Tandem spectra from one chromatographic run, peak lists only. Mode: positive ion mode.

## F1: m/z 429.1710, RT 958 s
                     mz  Relative intensity [%]
-----------------------------------------------
                 72.980                     100
                149.016                      46
                324.982                      39
                326.713                       8
                340.984                      97
                341.833                      19

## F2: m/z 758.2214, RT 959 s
                     mz  Relative intensity [%]
-----------------------------------------------
                149.044                      10
                167.055                      14
                221.084                       9
                225.042                      10
                239.094                      26
                281.051                      17
                299.061                     100
                341.018                      10
                344.976                       8
                355.069                      35
                359.028                      58
                415.036                      39
                429.088                      28
                503.106                      12

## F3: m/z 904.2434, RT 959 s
                     mz  Relative intensity [%]
-----------------------------------------------
                149.045                       9
                167.055                      15
                221.084                      17
                225.042                      24
                239.095                      37
                285.009                      12
                295.104                       7
                299.061                      46
                341.018                      13
                355.070                     100
                359.028                      85
                415.036                      14
                418.994                       8
                429.088                      75

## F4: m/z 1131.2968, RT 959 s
                     mz  Relative intensity [%]
-----------------------------------------------
                833.098                       5
                847.150                       8
                920.140                       6
                921.141                      21
                934.166                       8
                935.188                      24
               1007.256                       4
               1008.360                      15
               1009.200                     100
               1009.818                       5
               1010.267                       6
               1024.123                       9
               1025.192                      51
               1026.140                       5

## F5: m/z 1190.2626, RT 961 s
                     mz  Relative intensity [%]
-----------------------------------------------
                682.998                       3
                816.974                       5
                891.009                       8
                905.117                      11
                979.157                      55
                993.210                      17
               1067.186                     100
               1068.086                       6
               1082.213                       4
               1083.097                      80
               1084.185                       5
               1155.353                       7
               1167.323                       5
               1173.553                       4

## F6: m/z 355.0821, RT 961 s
                     mz  Relative intensity [%]
-----------------------------------------------
                 73.048                     100
                266.947                      50
                284.981                      21
                285.910                       2
                338.876                       1

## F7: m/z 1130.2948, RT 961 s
                     mz  Relative intensity [%]
-----------------------------------------------
                429.105                       9
                603.728                       8
                845.201                       9
                846.053                      20
                920.093                      35
                920.639                       7
                933.189                      11
                934.204                      43
               1007.207                       8
               1007.511                       8
               1008.189                     100
               1023.312                      12
               1024.237                      74
               1096.152                       6

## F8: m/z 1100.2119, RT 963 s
                     mz  Relative intensity [%]
-----------------------------------------------
                489.132                      25
                534.959                      32
                623.119                      36
                683.062                      24
                770.915                      25
                816.803                      31
                845.180                      29
                845.492                      24
                896.711                      39
                964.705                      32
                979.066                      95
                993.256                      82
               1067.140                     100
               1083.322                      40

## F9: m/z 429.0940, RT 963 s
                     mz  Relative intensity [%]
-----------------------------------------------
                 73.041                      83
                 91.042                       5
                147.046                      29
                149.054                      40
                167.020                       2
                206.976                       6
                208.962                       1
                225.054                       8
                325.083                      31
                325.757                       2
                341.047                     100
                341.971                       1
                342.959                       2
                358.939                      31

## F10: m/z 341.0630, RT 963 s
                     mz  Relative intensity [%]
-----------------------------------------------
                 73.009                     100
                 91.119                       7
                324.957                      42

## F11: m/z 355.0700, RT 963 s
                     mz  Relative intensity [%]
-----------------------------------------------
                 73.010                     100
                 91.066                       5
                267.063                      40
                269.020                       8
                284.993                      39
                285.700                       2

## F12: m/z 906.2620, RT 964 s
                     mz  Relative intensity [%]
-----------------------------------------------
                149.045                      15
                221.084                      31
                225.043                      21
                239.095                      27
                281.051                      18
                285.010                      12
                295.103                       7
                299.062                      39
                341.018                      29
                355.070                     100
                359.029                      62
                400.985                       6
                415.037                      14
                429.089                      66

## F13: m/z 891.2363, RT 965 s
                     mz  Relative intensity [%]
-----------------------------------------------
                356.237                      10
                413.091                       7
                429.072                      13
                430.043                      14
                430.889                      15
                595.407                      25
                596.685                      34
                598.513                       9
                637.062                      13
                637.610                      11
                756.028                       7
                771.466                      27
                874.681                      62
                875.612                     100

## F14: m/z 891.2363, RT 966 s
                     mz  Relative intensity [%]
-----------------------------------------------
                105.070                      96
                116.024                      51
                123.080                      54
                133.085                     100
                139.997                      61
                161.923                      66
                177.836                      64
                348.769                      77
                425.312                      81
                791.247                      86

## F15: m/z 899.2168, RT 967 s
                     mz  Relative intensity [%]
-----------------------------------------------
                430.706                      13
                558.770                      33
                620.641                      14
                626.900                      41
                627.350                      22
                630.525                      18
                694.760                      35
                762.794                     100
                763.579                      14
                781.635                      16
                830.815                      18
                866.271                      15
                868.539                      25
                882.282                      24

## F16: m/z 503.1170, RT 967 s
                     mz  Relative intensity [%]
-----------------------------------------------
                 73.013                      46
                147.036                      31
                148.952                      62
                220.773                       8
                221.147                      35
                224.811                       8
                281.048                     100
                281.970                      11
                298.934                      23
                324.808                       5
                326.859                      19
                327.263                       9
                341.306                       7
                344.954                       6

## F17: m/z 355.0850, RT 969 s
                     mz  Relative intensity [%]
-----------------------------------------------
                 73.014                     100
                 91.096                       6
                266.988                      29
                268.920                       4
                284.695                       2
                285.056                      27
                289.932                       2
                338.875                       2

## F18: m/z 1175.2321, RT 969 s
                     mz  Relative intensity [%]
-----------------------------------------------
                833.115                       9
                878.983                      11
                893.030                      24
                965.104                      11
                966.046                      12
                967.052                      55
                981.148                      42
               1053.107                      15
               1054.107                      12
               1054.754                      11
               1055.177                     100
               1069.127                      29
               1142.739                       9
               1143.210                      83

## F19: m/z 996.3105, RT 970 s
                     mz  Relative intensity [%]
-----------------------------------------------
                372.095                      15
                521.088                      16
                709.603                      12
                874.205                     100
                876.479                      14
                889.518                      15
                890.031                      15
                890.496                      18
                930.067                      12
                951.457                      12
                974.189                      33
                974.940                      12
                979.730                      13
                980.490                      13

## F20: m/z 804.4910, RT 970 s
                     mz  Relative intensity [%]
-----------------------------------------------
                309.287                       3
                329.258                       3
                373.144                      14
                533.255                       3
                593.261                       4
                600.838                       3
                668.813                       4
                683.440                      13
                737.160                       3
                761.373                       4
                769.278                       6
                786.801                       5
                787.481                     100
                788.501                       3

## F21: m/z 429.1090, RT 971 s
                     mz  Relative intensity [%]
-----------------------------------------------
                 73.028                      90
                 91.084                       3
                147.040                      20
                149.005                      38
                166.949                       2
                207.051                       3
                225.048                       8
                267.266                       2
                280.868                       2
                325.031                      45
                341.016                     100
                359.017                      24
                362.081                       1
                363.144                       1

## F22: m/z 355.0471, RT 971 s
                     mz  Relative intensity [%]
-----------------------------------------------
                 73.079                     100
                 91.123                       5
                267.063                      49
                268.908                      10
                270.818                       1
                285.001                      57

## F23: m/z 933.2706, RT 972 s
                     mz  Relative intensity [%]
-----------------------------------------------
                127.050                      65
                161.053                      61
                164.846                      78
                167.082                      77
                183.053                      63
                198.122                      74
                247.855                      85
                274.815                      78
                288.332                      76
                360.407                      95
                398.450                      87
                537.291                      95
                853.274                     100

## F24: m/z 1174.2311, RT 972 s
                     mz  Relative intensity [%]
-----------------------------------------------
                534.964                      13
                668.994                      11
                743.062                      11
                771.024                       9
                831.091                       8
                876.973                       8
                891.034                      32
                965.048                      51
                966.087                      10
                979.118                      59
               1053.122                     100
               1067.198                      67
               1141.228                      70
               1157.081                       8

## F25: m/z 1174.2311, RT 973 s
                     mz  Relative intensity [%]
-----------------------------------------------
                167.055                      28
                225.042                      23
                239.095                     100
                299.061                      37
                355.070                      14
                359.028                      27
                418.994                      29
                475.004                      20
                534.969                      29
                594.939                      19
                668.957                      25
                788.887                      21
                802.941                      32
                834.367                      13

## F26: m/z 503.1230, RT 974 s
                     mz  Relative intensity [%]
-----------------------------------------------
                 73.009                      43
                147.032                      25
                149.016                      49
                221.081                      22
                280.760                      12
                281.083                     100
                282.350                       7
                299.154                      48
                318.069                      11
                324.935                       9
                327.007                      38
                341.304                       8
                344.966                      21
                359.221                       7

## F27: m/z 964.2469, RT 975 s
                     mz  Relative intensity [%]
-----------------------------------------------
                324.891                      25
                355.968                      39
                487.040                      81
                488.108                     100
                561.159                      21
                692.952                      37
                702.953                      24
                710.125                      34
                760.920                      57
                828.770                      38
                896.958                      27
                932.229                      28
                947.809                      22
                948.270                      27

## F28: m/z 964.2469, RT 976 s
                     mz  Relative intensity [%]
-----------------------------------------------
                108.107                      52
                115.144                      46
                122.036                      52
                135.863                      56
                139.093                      50
                162.795                      68
                273.932                      84
                375.878                      68
                392.414                      75
                457.098                      69
                558.811                      72
                747.248                      67
                750.572                      77
                947.306                     100

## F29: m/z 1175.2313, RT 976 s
                     mz  Relative intensity [%]
-----------------------------------------------
                401.014                       6
                833.040                       5
                965.049                       8
                966.836                       8
                967.145                      15
                971.850                       6
                981.101                      29
               1053.003                      12
               1054.141                      11
               1055.098                      48
               1069.221                     100
               1141.275                       8
               1143.127                      34
               1159.160                      11

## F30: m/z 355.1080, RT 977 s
                     mz  Relative intensity [%]
-----------------------------------------------
                 73.029                     100
                266.960                      49
                269.029                      10
                285.091                      20
                323.274                       5

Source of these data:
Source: Komagataella phaffii
MS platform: Orbitrap ID-X
Sample: material: yeast cells; method: reverse phase, positive mode, MSn (MS3) on Orbitrap ID-X
Data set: Komagataella phaffii lipids RP IDX
Tags: yeast, RP, lipids
MassIVE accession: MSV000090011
